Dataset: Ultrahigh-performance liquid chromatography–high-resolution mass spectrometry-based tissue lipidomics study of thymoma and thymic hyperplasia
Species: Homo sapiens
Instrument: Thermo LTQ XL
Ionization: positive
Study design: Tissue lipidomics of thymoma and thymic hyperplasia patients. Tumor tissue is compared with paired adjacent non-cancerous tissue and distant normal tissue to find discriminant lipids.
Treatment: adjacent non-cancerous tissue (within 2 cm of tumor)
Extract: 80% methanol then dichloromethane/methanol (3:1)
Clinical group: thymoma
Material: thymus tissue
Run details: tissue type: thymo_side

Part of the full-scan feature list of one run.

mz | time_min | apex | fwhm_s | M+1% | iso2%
899.907 | 16.49 | 2.1e4 | 4 | - | -
218.446 | 16.49 | 1.6e4 | 9 | - | -
872.538 | 16.49 | 1.5e4 | 5 | 203 | -
850.765 | 16.49 | 1.2e4 | 8 | - | -
873.619 | 16.49 | 1.2e4 | 8 | - | -
915.795 | 16.49 | 9.9e3 | 7 | - | -
221.412 | 16.49 | 9.8e3 | 6 | - | -
283.645 | 16.49 | 5.8e3 | 10 | - | -
218.196 | 16.51 | 3.3e4 | 8 | 18 | -
224.699 | 16.51 | 3.0e4 | 9 | - | -
103.093 | 16.51 | 2.3e4 | 13 | - | -
338.333 | 16.51 | 2.1e4 | 6 | - | -
199.984 | 16.51 | 1.9e4 | 11 | - | -
942.809 | 16.51 | 1.7e4 | 13 | 49 | -
224.950 | 16.51 | 1.7e4 | 9 | - | -
940.830 | 16.51 | 1.6e4 | 15 | 71 | -
954.846 | 16.51 | 1.6e4 | 8 | 81 | -
916.795 | 16.51 | 1.5e4 | 14 | 58 | -
663.453 | 16.51 | 1.4e4 | 15 | - | -
941.811 | 16.51 | 1.4e4 | 5 | - | -
899.944 | 16.51 | 1.4e4 | 6 | - | -
899.643 | 16.51 | 1.4e4 | 4 | - | -
238.095 | 16.51 | 1.2e4 | 13 | - | -
1043.837 | 16.51 | 1.2e4 | 8 | 86 | -
898.586 | 16.51 | 1.2e4 | 7 | 183 | -
198.032 | 16.51 | 1.2e4 | 10 | - | -
1142.365 | 16.51 | 1.1e4 | 10 | 85 | -
601.476 | 16.51 | 9.9e3 | 13 | - | -
899.089 | 16.51 | 8.8e3 | 6 | - | -
385.339 | 16.51 | 8.6e3 | 11 | - | -
524.622 | 16.51 | 7.9e3 | 5 | - | -
284.034 | 16.51 | 6.5e3 | 8 | - | -
102.981 | 16.52 | 5.5e4 | 14 | - | -
198.114 | 16.52 | 5.1e4 | 5 | - | -
873.872 | 16.52 | 1.8e4 | 6 | - | -
273.494 | 16.52 | 1.7e4 | 4 | - | -
899.926 | 16.52 | 1.5e4 | 7 | - | -
855.751 | 16.52 | 1.3e4 | 4 | 63 | -
880.735 | 16.52 | 9.8e3 | 10 | - | -
901.922 | 16.52 | 7.7e3 | 4 | - | -
856.739 | 16.52 | 7.2e3 | 14 | - | -
951.802 | 16.52 | 6.7e3 | 6 | - | -
134.987 | 16.52 | 6.2e3 | 10 | - | -
872.691 | 16.54 | 4.3e4 | 9 | - | -
898.729 | 16.54 | 3.7e4 | 9 | - | -
898.887 | 16.54 | 2.8e4 | 6 | 58 | -
940.808 | 16.54 | 1.4e4 | 14 | - | -
898.998 | 16.54 | 1.0e4 | 6 | - | -
225.149 | 16.54 | 8.8e3 | 24 | - | -
265.143 | 16.54 | 8.1e3 | 10 | - | -
910.781 | 16.54 | 5.3e3 | 10 | - | -
720.553 | 16.55 | 9.1e3 | 6 | - | -
895.815 | 16.55 | 9.0e3 | 5 | - | -
176.107 | 16.55 | 6.5e3 | 13 | - | -
283.839 | 16.55 | 5.5e3 | 11 | - | -
384.337 | 16.57 | 3.1e4 | 15 | - | -
199.989 | 16.57 | 2.6e4 | 13 | - | -
810.744 | 16.57 | 1.4e4 | 12 | - | -
874.828 | 16.57 | 1.4e4 | 7 | - | -
415.389 | 16.57 | 8.8e3 | 14 | - | -
242.175 | 16.57 | 7.5e3 | 25 | - | -
901.826 | 16.58 | 2.4e4 | 6 | - | -
898.705 | 16.58 | 2.0e4 | 9 | - | -
898.691 | 16.58 | 1.5e4 | 6 | - | -
273.254 | 16.58 | 9.5e3 | 5 | - | -
287.074 | 16.58 | 7.9e3 | 12 | - | -
872.872 | 16.60 | 1.3e4 | 10 | - | -
914.790 | 16.60 | 9.5e3 | 7 | - | -
1196.915 | 16.60 | 6.4e3 | 7 | - | -
141.113 | 16.60 | 6.3e3 | 10 | - | -
384.369 | 16.61 | 1.2e4 | 10 | - | -
929.756 | 16.61 | 1.1e4 | 7 | - | -
324.217 | 16.61 | 6.4e3 | 12 | - | -
782.722 | 16.63 | 5.1e4 | 12 | 59 | 17
889.804 | 16.63 | 1.6e4 | 6 | - | -
846.731 | 16.63 | 1.6e4 | 5 | - | -
121.125 | 16.63 | 1.3e4 | 10 | - | -
863.791 | 16.63 | 1.2e4 | 10 | - | -
976.831 | 16.63 | 1.1e4 | 14 | - | -
268.076 | 16.63 | 8.2e3 | 15 | - | -
380.316 | 16.64 | 7.3e3 | 12 | - | -
180.102 | 16.64 | 6.5e3 | 10 | - | -
133.105 | 16.64 | 6.1e3 | 22 | - | -
152.070 | 16.64 | 5.3e3 | 6 | - | -
102.757 | 16.66 | 3.3e4 | 7 | - | -
914.816 | 16.66 | 2.6e4 | 8 | 63 | -
912.800 | 16.66 | 2.2e4 | 7 | 87 | -
708.510 | 16.66 | 9.3e3 | 11 | - | -
979.848 | 16.66 | 9.0e3 | 8 | - | -
930.757 | 16.66 | 8.3e3 | 10 | - | -
384.319 | 16.66 | 7.6e3 | 9 | - | -
865.726 | 16.66 | 6.0e3 | 6 | - | -
952.830 | 16.67 | 4.4e4 | 10 | 61 | -
102.869 | 16.67 | 1.2e4 | 6 | - | -
945.729 | 16.67 | 8.7e3 | 9 | - | -
195.123 | 16.67 | 6.4e3 | 7 | - | -
332.331 | 16.67 | 5.7e3 | 7 | - | -
429.420 | 16.69 | 9.5e3 | 9 | - | -
114.091 | 16.69 | 7.3e3 | 7 | - | -
116.107 | 16.69 | 6.2e3 | 7 | - | -
